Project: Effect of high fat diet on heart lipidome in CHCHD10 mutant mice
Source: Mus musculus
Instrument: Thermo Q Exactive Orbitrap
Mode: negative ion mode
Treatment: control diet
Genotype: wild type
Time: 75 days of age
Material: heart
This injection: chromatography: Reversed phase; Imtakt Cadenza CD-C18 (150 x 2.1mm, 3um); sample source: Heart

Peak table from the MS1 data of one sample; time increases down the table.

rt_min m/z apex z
10.22 236.1059 5.8e4 -
10.22 442.1674 5.0e4 1
10.22 374.1328 4.5e4 1
10.24 1040.2166 4.6e4 1
10.36 293.1765 2.2e5 1
10.36 423.3279 5.8e4 -
10.36 459.1298 5.6e4 -
10.36 650.9509 5.3e4 1
10.36 473.2836 5.0e4 1
10.38 381.1747 9.3e4 1
10.38 468.1830 8.2e4 1
10.38 818.5586 6.8e4 1
10.38 400.1485 6.1e4 1
10.40 281.2491 2.5e5 1
10.40 536.1706 6.3e4 1
10.40 265.1485 5.5e4 -
10.40 429.1800 5.1e4 1
10.40 365.2258 4.8e4 -
10.40 366.2271 4.6e4 1
10.40 634.8829 4.4e4 1
10.40 442.0910 4.3e4 1
10.42 221.1551 4.3e4 -
10.49 492.3471 2.4e5 1
10.53 925.5238 6.7e4 1
10.61 842.5573 5.7e4 1
10.67 865.5051 1.2e5 1
10.67 971.5086 4.9e4 1
10.82 804.5208 5.6e4 1
10.88 606.3811 1.0e5 1
10.92 632.3967 1.3e5 1
11.04 249.9786 4.6e5 -
11.04 235.9265 2.8e5 -
11.04 239.9499 7.9e4 -
11.04 225.8978 6.4e4 -
11.04 352.8544 4.9e4 -
11.13 841.5050 9.2e4 1
11.19 806.5365 5.0e4 1
11.25 605.4075 3.9e5 1
11.25 624.4262 6.5e4 1
11.27 673.3951 6.2e4 1
11.46 817.5049 2.8e5 1
11.48 945.4901 2.0e5 1
11.48 764.5521 1.6e5 1
11.48 762.5099 5.6e4 1
11.48 1013.4779 5.1e4 1
11.61 602.4475 4.9e4 1
11.63 443.2483 5.0e4 1
11.84 743.4890 7.6e4 1
11.88 899.5316 1.7e5 1
11.94 793.5047 1.7e5 1
11.94 867.5207 1.6e5 1
11.96 854.5000 4.1e5 1
11.98 876.4821 7.0e4 1
12.00 843.5208 4.9e4 1
12.02 604.4631 3.0e5 1
12.07 949.5240 5.9e4 1
12.11 894.5890 5.2e4 1
12.17 880.5160 9.6e4 1
12.21 905.5216 6.1e4 1
12.29 769.5045 4.3e5 1
12.29 837.4922 5.1e4 1
12.46 843.5205 8.0e4 1
12.48 574.4523 6.4e4 1
12.56 852.4819 1.1e5 1
12.58 920.4698 5.3e4 1
12.58 915.4805 5.3e4 1
12.60 940.5347 7.3e4 1
12.60 869.5362 6.2e4 1
12.62 872.5471 4.1e5 1
12.70 870.5890 5.0e4 1
12.72 283.2648 7.6e4 1
12.74 856.5143 1.0e5 -
12.74 949.5089 9.2e4 1
12.78 618.4786 1.6e5 1
12.78 806.5362 8.9e4 1
12.80 817.5047 5.0e4 1
12.82 574.4523 1.5e5 1
12.86 795.5202 1.1e5 1
12.86 1370.7826 9.7e4 1
12.86 855.5053 7.1e4 -
12.99 806.5000 1.7e5 1
13.03 990.5502 1.5e5 1
13.03 939.5529 9.0e4 1
13.03 1058.5381 4.7e4 1
13.07 819.5203 4.1e5 1
13.07 717.4729 1.1e5 1
13.07 887.5080 5.1e4 1
13.09 857.5204 5.1e5 1
13.09 925.5200 1.1e5 1
13.19 1167.7033 1.5e5 1
13.19 798.5312 1.2e5 1
13.19 898.5630 6.9e4 1
13.21 916.5343 1.2e5 1
13.21 865.5371 8.1e4 1
13.23 984.5215 4.8e4 -
13.23 574.4522 4.5e4 -
13.27 1151.7085 1.6e5 1
13.27 907.5379 1.0e5 1
13.31 743.4887 2.0e5 1
13.35 645.5114 1.0e5 1
